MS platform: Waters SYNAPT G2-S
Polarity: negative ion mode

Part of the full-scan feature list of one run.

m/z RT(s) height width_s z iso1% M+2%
471.240 435 1.5e5 15 1 22 8
369.173 435 1.3e5 12 1 17 7
448.305 435 9.7e4 25 - - -
516.291 435 1.3e4 20 1 28 -
510.251 435 9.9e3 12 - - -
347.170 435 1.5e3 20 - - -
447.293 440 1.6e4 25 - - -
697.362 440 1.4e4 13 - - -
514.277 440 9.7e3 25 - - -
224.061 440 3.5e3 28 2 29 -
315.180 440 2.6e3 13 - - -
183.103 440 2.3e3 20 - - -
183.139 440 2.2e3 20 - - -
499.289 440 2.1e3 12 - - -
611.377 440 1.9e3 37 - - -
567.315 443 1.5e4 17 1 32 -
489.269 443 8.0e3 13 1 27 -
419.227 443 6.8e3 25 1 23 -
255.159 443 2.3e3 17 1 15 -
359.169 443 1.9e3 17 - - -
395.206 448 2.6e4 13 1 22 -
243.160 448 4.2e3 12 - - -
463.193 448 3.8e3 13 - - -
269.175 448 1.8e3 16 - - -
427.215 448 1.4e3 21 - - -
512.267 452 1.6e5 12 1 26 8
534.248 452 2.1e4 16 1 30 -
495.258 452 1.9e3 16 - - -
253.144 456 2.2e3 12 - - -
381.227 456 1.6e3 20 1 16 -
397.221 460 8.0e3 16 1 24 -
279.613 460 1.5e3 20 2 28 -
223.134 463 2.4e4 23 - - -
325.183 463 1.0e4 36 1 20 8
293.178 468 5.7e3 23 1 21 -
288.619 468 4.5e3 44 2 33 -
315.253 468 2.3e3 13 - - -
283.110 472 5.8e3 16 - - -
194.082 480 1.3e3 23 - - -
455.247 491 6.3e3 12 - - -
315.253 500 1.7e3 21 - - -
343.249 500 1.4e3 16 - - -
573.180 512 2.3e3 16 - - -
371.242 528 1.9e3 23 - - -
297.244 528 1.3e3 28 - - -
264.160 544 2.0e3 12 - - -
265.148 547 2.7e3 96 - - -
299.259 552 1.5e4 12 1 22 -
339.199 552 9.0e3 45 1 21 -
367.246 552 2.8e3 12 - - -
311.201 556 2.7e3 23 - - -
117.929 569 2.5e3 72 - - -
274.885 569 2.4e3 57 1 15 -
194.906 569 2.1e3 81 - - -
307.194 569 1.8e3 32 1 20 -
116.929 572 1.9e4 177 - - -
102.957 572 1.6e3 265 - - -
271.227 576 3.2e3 20 - - -
342.872 576 1.6e3 70 - - -
337.204 581 2.0e3 37 1 24 -
206.898 581 1.3e3 57 1 23 -
588.895 584 1.3e3 80 - - -
238.835 589 1.6e3 60 - - -
431.191 592 1.5e3 48 1 42 39
100.934 601 6.8e3 157 - - -
355.158 609 8.3e4 16 1 27 -
265.148 612 4.8e4 28 1 12 5
333.135 617 2.7e3 25 1 20 -
200.859 617 1.7e3 88 - - -
144.923 625 4.1e3 128 - - -
297.152 625 3.6e3 51 1 23 -
383.188 645 5.0e4 13 1 26 -
409.310 645 1.3e3 21 - - -
321.174 729 2.7e3 28 1 20 14
279.163 766 1.3e3 32 1 27 -
311.168 769 1.2e4 52 1 18 6
309.173 769 4.0e3 23 1 18 -
178.051 777 1.4e3 237 1 15 -
134.895 789 3.1e3 129 - - -
129.976 794 1.6e3 45 - - -
584.800 794 1.2e3 53 - - -
248.960 797 3.2e4 24 - - -
112.986 797 2.7e4 33 - - -
180.973 797 1.1e4 28 - - -
332.921 797 9.8e3 20 1 8 9
484.869 797 5.7e3 15 1 15 19
416.882 797 4.0e3 68 - - -
788.764 797 3.7e3 15 - - -
568.830 797 3.4e3 20 - - -
720.777 797 3.0e3 15 1 22 -
348.895 797 2.8e3 76 - - -
500.843 797 2.1e3 136 - - -
804.738 797 2.0e3 15 1 28 50
652.790 797 1.7e3 109 - - -
678.801 797 1.6e3 15 - - -
325.183 806 1.4e3 32 1 20 -
134.865 809 2.9e3 17 - - -
132.868 809 2.2e3 17 - - -
231.931 809 2.2e3 12 - - -
194.905 809 2.1e3 36 - - -
421.225 809 1.4e3 16 - - -
150.915 809 1.4e3 20 - - -
116.929 814 3.8e4 16 - - -
117.929 814 4.1e3 25 - - -
164.927 814 1.6e3 16 - - -
280.622 817 2.1e3 20 - - -
307.855 822 1.6e3 28 - - -
145.931 826 1.6e4 40 - - -
235.926 826 7.8e3 43 1 6 5
352.853 826 6.2e3 28 1 11 -
101.941 826 6.0e3 40 - - -
420.840 826 3.6e3 36 1 22 -
356.830 826 2.9e3 36 - - -
262.858 829 1.9e3 33 - - -
151.923 834 3.3e3 51 - - -
207.931 834 2.1e3 52 - - -
424.817 834 1.6e3 48 1 17 -
